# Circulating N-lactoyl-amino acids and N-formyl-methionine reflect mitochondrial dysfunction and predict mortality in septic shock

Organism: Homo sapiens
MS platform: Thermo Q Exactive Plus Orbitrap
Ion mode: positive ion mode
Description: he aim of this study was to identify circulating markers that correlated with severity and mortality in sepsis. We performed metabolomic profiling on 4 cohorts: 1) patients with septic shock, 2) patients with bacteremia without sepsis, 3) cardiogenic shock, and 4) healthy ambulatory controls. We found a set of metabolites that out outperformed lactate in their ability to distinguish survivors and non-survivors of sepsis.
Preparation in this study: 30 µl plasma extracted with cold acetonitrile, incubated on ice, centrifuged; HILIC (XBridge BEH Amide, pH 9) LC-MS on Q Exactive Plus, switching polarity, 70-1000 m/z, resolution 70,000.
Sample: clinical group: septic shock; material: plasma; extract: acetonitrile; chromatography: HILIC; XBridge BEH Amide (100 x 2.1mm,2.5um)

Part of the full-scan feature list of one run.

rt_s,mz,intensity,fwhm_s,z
273,105.104,3.0e5,7,-
273,175.071,2.8e5,5,-
273,148.043,2.7e5,5,-
273,151.058,2.4e5,5,-
273,102.037,2.0e5,6,-
273,87.026,1.8e5,6,-
273,219.136,1.1e5,5,-
274,195.113,5.5e5,6,-
274,440.006,4.6e5,6,-
274,561.073,3.1e5,4,-
274,125.004,2.7e5,6,-
274,457.161,2.4e5,5,-
274,240.121,2.1e5,5,-
274,159.065,1.3e5,6,-
274,220.151,1.3e5,5,-
275,418.024,1.3e6,5,1
275,519.088,9.8e5,5,1
275,390.009,6.6e5,6,-
275,433.999,3.5e5,5,-
275,85.088,2.0e5,4,-
275,392.045,1.8e5,7,-
275,481.493,1.6e5,10,-
275,742.162,1.2e5,7,-
276,898.150,1.5e6,7,1
276,125.004,1.3e6,6,1
276,126.012,1.2e6,7,-
276,156.022,8.6e5,7,-
276,983.240,7.8e5,8,1
276,167.027,7.5e5,7,-
276,732.185,6.8e5,8,2
276,832.177,5.7e5,5,-
276,227.005,5.5e5,8,-
276,972.249,4.3e5,6,2
276,120.281,3.8e5,7,-
276,480.780,2.9e5,7,-
276,139.032,2.6e5,7,-
276,140.016,2.5e5,4,-
276,211.028,2.2e5,5,-
276,854.160,2.1e5,8,-
276,85.011,1.7e5,5,-
276,210.020,1.6e5,5,-
276,82.649,1.4e5,5,-
276,156.018,1.4e5,7,-
276,940.694,1.3e5,8,-
276,277.045,1.3e5,6,-
276,233.558,1.2e5,6,-
276,107.060,1.2e5,10,-
276,769.069,1.2e5,6,-
276,243.123,7.0e4,8,-
277,876.168,1.4e6,5,1
277,224.115,1.3e6,8,1
277,118.081,1.0e6,4,-
277,324.058,9.3e5,7,1
277,258.024,7.5e5,7,1
277,961.758,4.4e5,5,1
277,352.053,4.3e5,7,-
277,184.528,4.2e5,8,-
277,368.048,3.9e5,7,-
277,140.999,3.7e5,6,-
277,485.124,3.6e5,7,-
277,243.066,3.6e5,7,2
277,183.033,3.1e5,8,-
277,156.011,2.8e5,7,-
277,161.525,2.7e5,6,-
277,469.131,2.7e5,4,-
277,463.122,2.6e5,6,-
277,182.025,2.5e5,7,-
277,198.525,2.4e5,8,-
277,111.044,1.6e5,7,-
277,97.011,1.3e5,7,-
277,181.018,1.3e5,6,-
277,219.075,1.1e5,10,-
277,983.572,1.1e5,5,3
277,751.163,1.0e5,8,-
277,437.142,9.4e4,7,-
277,725.080,8.9e4,7,-
277,239.040,8.8e4,5,-
277,152.016,8.0e4,8,-
279,491.114,1.1e6,7,1
279,260.149,4.9e5,6,-
279,203.175,4.4e5,5,-
279,513.121,3.2e5,5,-
279,335.217,2.9e5,5,-
279,328.139,2.7e5,11,-
279,338.236,2.5e5,5,-
279,334.159,1.9e5,8,-
279,463.805,1.1e5,5,-
279,152.070,9.8e4,12,-
280,283.163,1.3e6,5,-
280,156.042,9.7e5,6,-
280,84.081,9.6e5,10,-
280,317.207,7.7e5,5,-
280,247.202,6.2e5,5,-
280,131.090,5.2e5,7,-
280,246.133,3.2e5,6,-
280,166.084,2.7e5,5,-
280,236.163,1.8e5,5,-
280,118.789,1.3e5,5,-
281,743.176,8.4e5,10,2
281,177.134,3.9e5,8,-
